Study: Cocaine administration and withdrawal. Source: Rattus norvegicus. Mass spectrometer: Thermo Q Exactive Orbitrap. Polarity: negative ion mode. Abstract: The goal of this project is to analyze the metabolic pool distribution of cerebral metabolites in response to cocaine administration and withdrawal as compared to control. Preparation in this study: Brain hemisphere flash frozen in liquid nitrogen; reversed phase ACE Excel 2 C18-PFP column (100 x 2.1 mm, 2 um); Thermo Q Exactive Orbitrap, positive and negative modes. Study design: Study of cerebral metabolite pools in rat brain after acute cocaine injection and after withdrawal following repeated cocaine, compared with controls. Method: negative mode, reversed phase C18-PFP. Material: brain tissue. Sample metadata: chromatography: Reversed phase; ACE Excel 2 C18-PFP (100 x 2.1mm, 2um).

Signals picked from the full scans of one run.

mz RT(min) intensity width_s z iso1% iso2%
274.1 1.55 1.5e4 1 - - -
476.2 1.55 1.4e4 4 - - -
259.2 1.55 1.4e4 2 - - -
680.1 1.55 1.3e4 3 1 38 27
257.2 1.55 2.3e4 2 - - -
567.2 1.55 2.0e4 5 1 28 -
612.2 1.55 1.6e4 1 1 32 -
503.2 1.55 1.3e4 2 1 17 -
627.0 1.55 1.2e4 2 1 35 -
451.1 1.55 1.2e4 2 - - -
972.9 1.55 1.2e4 3 1 42 -
755.8 1.55 1.1e4 4 1 44 29
294.1 1.55 7.8e3 2 - - -
228.2 1.55 7.7e3 2 - - -
620.2 1.55 5.6e3 2 - - -
835.1 1.56 1.3e4 2 - - -
736.0 1.56 1.1e4 2 - - -
719.3 1.56 9.0e3 3 1 36 -
712.0 1.57 7.4e3 3 - - -
865.2 1.57 7.1e3 3 1 33 -
557.2 1.57 5.8e3 3 - - -
135.0 1.57 3.5e4 2 1 8 -
542.9 1.57 2.6e4 2 - - -
330.1 1.57 2.2e4 2 1 22 -
543.9 1.57 1.6e4 2 - - -
597.9 1.57 1.6e4 3 1 37 -
420.2 1.58 1.6e4 2 1 25 -
550.8 1.58 6.0e3 2 - - -
964.7 1.58 5.8e3 4 - - -
229.1 1.59 1.3e4 2 - - -
859.1 1.59 1.3e4 1 1 40 16
393.2 1.59 1.2e4 3 1 21 20
264.2 1.59 6.0e3 5 1 23 -
369.2 1.60 2.7e4 1 1 20 -
761.0 1.60 2.1e4 1 1 46 -
664.0 1.60 1.9e4 2 1 48 -
591.2 1.60 1.3e4 2 - - -
378.2 1.60 1.2e4 2 - - -
592.2 1.60 1.2e4 2 1 28 -
713.0 1.60 9.0e3 2 1 35 -
